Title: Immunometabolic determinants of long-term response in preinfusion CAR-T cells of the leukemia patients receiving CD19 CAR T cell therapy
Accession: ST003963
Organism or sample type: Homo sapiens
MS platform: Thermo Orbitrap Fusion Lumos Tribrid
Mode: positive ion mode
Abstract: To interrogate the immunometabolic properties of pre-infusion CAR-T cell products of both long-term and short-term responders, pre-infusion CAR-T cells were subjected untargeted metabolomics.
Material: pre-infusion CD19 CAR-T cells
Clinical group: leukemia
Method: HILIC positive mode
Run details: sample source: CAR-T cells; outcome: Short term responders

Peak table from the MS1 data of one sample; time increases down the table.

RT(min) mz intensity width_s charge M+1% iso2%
2.11 101.1073 1.1e5 44 - - -
2.11 376.2330 1.1e5 50 - - -
2.12 181.0859 9.6e4 17 - - -
2.12 123.0803 8.2e5 7 - - -
2.12 308.1857 1.3e5 5 - - -
2.12 398.9639 1.2e5 53 - - -
2.12 177.1275 1.0e5 40 - - -
2.12 242.2116 1.0e5 19 - - -
2.12 187.2250 9.2e4 11 - - -
2.13 113.1073 9.6e5 12 - - -
2.13 168.9825 2.7e5 101 - - -
2.13 81.0698 1.5e5 20 - - -
2.13 402.9877 1.4e5 37 - - -
2.14 125.0841 1.4e5 7 - - -
2.14 82.0480 1.3e5 10 - - -
2.14 139.1117 1.1e5 104 - - -
2.15 230.0041 2.5e5 85 - - -
2.17 163.0978 1.0e6 12 - - -
2.17 115.0865 9.4e5 16 - - -
2.17 136.0869 5.8e5 4 - - -
2.17 161.0821 4.7e5 3 - - -
2.17 179.0927 3.9e5 4 - - -
2.17 165.0771 2.1e5 8 - - -
2.17 216.1240 2.1e5 5 - - -
2.17 134.0712 1.7e5 11 - - -
2.17 200.0929 1.6e5 4 - - -
2.17 108.0556 1.5e5 5 - - -
2.17 121.0635 1.1e5 5 - - -
2.17 103.0502 1.1e5 10 - - -
2.17 193.1085 9.5e4 5 - - -
2.18 332.3313 5.5e5 10 - - -
2.18 169.9660 2.0e5 76 - - -
2.18 112.0756 1.4e5 51 - - -
2.18 167.0815 9.3e4 9 - - -
2.18 106.0651 9.2e4 5 - - -
2.19 208.9986 2.5e5 105 - - -
2.19 336.2018 1.8e5 88 - - -
2.20 101.0709 1.1e6 8 - - -
2.20 122.0713 9.0e5 6 - - -
2.20 138.1025 3.6e5 4 - - -
2.20 214.1084 1.6e5 4 - - -
2.20 152.0819 1.5e5 13 - - -
2.20 139.0977 9.9e4 3 - - -
2.20 167.9985 9.3e4 54 - - -
2.21 113.1072 9.9e5 4 - - -
2.21 112.0869 7.9e5 4 - - -
2.21 123.0804 7.1e5 7 - - -
2.21 126.1025 5.5e5 3 - - -
2.21 151.0977 5.4e5 5 - - -
2.21 149.0822 4.7e5 5 - - -
2.21 190.1088 4.7e5 3 - - -
2.21 137.0821 4.1e5 3 - - -
2.21 165.1134 4.0e5 2 - - -
2.21 178.1088 3.8e5 4 - - -
2.21 176.0931 3.0e5 2 - - -
2.21 204.1243 2.9e5 4 - - -
2.21 153.1135 2.9e5 2 - - -
2.21 217.1197 2.8e5 2 - - -
2.21 177.1135 2.8e5 5 - - -
2.21 229.1196 2.6e5 5 - - -
2.21 76.0393 2.5e5 16 - - -
2.21 192.1244 2.5e5 3 - - -
2.21 119.0815 2.5e5 16 - - -
2.21 175.0979 2.4e5 5 - - -
2.21 150.1026 2.4e5 2 - - -
2.21 231.1354 2.2e5 3 - - -
2.21 148.0870 2.1e5 4 - - -
2.21 188.0931 1.8e5 5 - - -
2.21 154.0975 1.7e5 13 - - -
2.21 189.1135 1.7e5 12 - - -
2.21 84.0556 1.6e5 17 - - -
2.21 211.9972 1.5e5 8 - - -
2.21 228.1239 1.5e5 5 - - -
2.21 179.1291 1.4e5 3 - - -
2.21 333.3348 1.4e5 9 - - -
2.21 142.0975 1.3e5 17 - - -
2.21 162.1026 1.2e5 5 - - -
2.21 155.9742 1.2e5 6 - - -
2.21 230.1395 1.1e5 7 - - -
2.21 125.0820 1.1e5 16 - - -
2.21 168.1131 1.1e5 10 - - -
2.21 325.2012 1.0e5 37 - - -
2.21 167.1291 1.0e5 3 - - -
2.21 223.1189 1.0e5 11 - - -
2.21 95.0491 9.4e4 9 - - -
2.21 119.0685 1.0e5 29 - - -
2.22 339.3451 1.1e5 83 - - -
2.23 115.0865 9.3e5 4 - - -
2.24 212.9914 1.3e5 62 - - -
2.24 211.0108 1.3e5 41 - - -
2.24 300.2019 1.2e5 78 - - -
2.24 169.9859 1.2e5 35 - - -
2.24 348.2017 1.1e5 20 - - -
2.24 141.1022 1.0e5 43 - - -
2.24 212.9970 9.9e4 10 - - -
2.24 302.1964 9.7e4 14 - - -
2.24 71.0603 9.2e4 9 - - -
2.25 304.3001 6.4e5 10 1 24 -
2.25 361.9612 1.5e5 55 - - -
2.25 225.9219 1.1e5 70 - - -
2.25 199.1805 1.0e5 38 - - -
2.25 213.1484 9.7e4 23 - - -
2.26 79.0416 1.1e5 17 - - -
2.26 392.2282 9.9e4 16 - - -
2.26 156.1019 9.6e4 18 - - -
2.29 115.0865 1.0e6 6 - - -
2.29 271.0143 1.2e5 37 - - -
2.29 482.4050 1.1e5 13 - - -
2.29 365.1450 1.0e5 25 - - -
2.30 114.0913 8.6e5 7 - - -
2.30 216.1235 1.1e5 4 - - -
2.30 159.1573 1.1e5 62 - - -
2.31 684.2023 9.5e4 23 - - -
2.32 123.0804 8.1e5 15 - - -
2.34 124.0523 5.5e5 24 - - -
2.34 169.0018 1.8e5 90 - - -
2.34 288.1806 9.4e4 31 - - -
2.35 194.0053 1.3e5 45 - - -
2.36 242.2844 1.1e5 14 - - -
2.36 125.0822 9.2e4 8 - - -
2.37 204.1243 1.3e5 3 - - -
2.37 167.0928 9.6e4 8 - - -
2.38 223.9264 1.4e5 73 - - -
2.39 74.0984 2.0e5 3 - - -
2.40 167.0814 1.1e5 14 - - -
2.40 362.2172 1.0e5 8 - - -
2.40 220.1696 1.0e5 17 - - -
2.40 371.1012 9.5e4 18 - - -
2.40 173.0921 9.3e4 23 - - -
2.41 190.1087 2.6e5 4 - - -
2.41 134.0712 1.1e5 6 - - -
2.41 148.0870 1.1e5 5 - - -
2.41 230.1393 1.0e5 9 - - -
2.42 161.0920 1.1e5 33 - - -
2.42 211.0103 1.0e5 6 - - -
2.42 79.0416 9.6e4 4 - - -
2.43 368.3522 7.0e5 11 1 24 -
2.43 174.1488 5.7e5 11 - - -
2.43 342.3366 5.5e5 9 1 21 -
2.43 225.1123 9.2e4 9 - - -
2.44 99.0746 1.1e5 8 - - -
2.44 142.0975 9.2e4 14 - - -
2.45 231.0020 1.1e5 14 - - -
2.46 372.2432 1.0e6 12 1 22 -
2.46 209.0129 6.6e5 175 - - -
2.46 339.1844 2.2e5 9 - - -
2.46 366.3366 1.4e5 11 - - -
2.46 340.3210 1.3e5 8 - - -
2.46 238.1439 1.3e5 100 - - -
2.46 470.2589 1.3e5 12 - - -
2.46 410.3742 1.2e5 5 - - -
2.46 280.2635 9.9e4 11 - - -
2.46 330.2640 9.7e4 20 - - -
2.46 207.1379 9.6e4 19 - - -
2.47 115.0865 1.2e6 3 - - -
2.47 138.0913 8.0e5 21 - - -
2.47 193.1628 7.1e5 11 - - -
2.47 151.9752 1.3e5 51 - - -
2.47 228.2686 1.0e5 4 - - -
2.47 227.1835 9.7e4 11 - - -
2.47 208.0968 9.3e4 20 - - -
2.47 158.9725 9.2e4 47 - - -
2.47 113.1073 9.7e5 16 - - -
2.47 114.0913 8.8e5 14 - - -
2.47 298.0970 2.1e5 38 - - -
2.48 170.0811 3.1e5 39 - - -
2.49 93.0698 9.2e4 5 - - -
2.50 84.0637 1.5e5 30 - - -
2.51 260.1494 1.1e5 109 - - -
2.52 123.0802 7.3e5 4 - - -
2.53 322.1315 9.7e4 4 - - -
2.53 391.2842 9.2e4 13 - - -
2.56 96.0681 1.6e5 7 - - -
2.56 71.0603 9.6e4 22 - - -
2.56 288.2897 1.5e5 15 - - -
2.56 125.0960 1.2e5 79 - - -
2.56 234.1489 1.1e5 54 - - -
2.56 386.1243 1.1e5 24 - - -
2.56 127.0502 1.0e5 28 - - -
2.57 99.0746 2.0e5 7 - - -
2.57 165.0771 1.3e5 23 - - -
2.57 133.1011 1.0e5 13 - - -
2.59 163.0978 6.8e5 5 - - -
2.59 86.0838 1.9e5 13 - - -
2.59 120.0556 1.2e5 12 - - -
2.60 214.1227 1.5e5 39 - - -
2.60 186.2315 1.1e5 5 - - -
2.64 113.1072 9.0e5 3 - - -
2.64 123.0803 7.4e5 8 - - -
2.64 202.1085 5.1e5 7 - - -
2.64 172.1080 2.1e5 29 - - -
2.64 202.2275 1.7e5 17 - - -
2.64 211.0109 1.4e5 10 - - -
2.64 200.1281 1.3e5 21 - - -
2.64 196.9949 1.3e5 70 - - -
2.64 352.1421 1.1e5 127 - - -
2.64 320.2068 1.1e5 18 - - -
2.64 348.2014 9.6e4 5 - - -
2.65 274.2741 3.4e5 13 - - -
2.65 309.3265 1.8e5 10 - - -
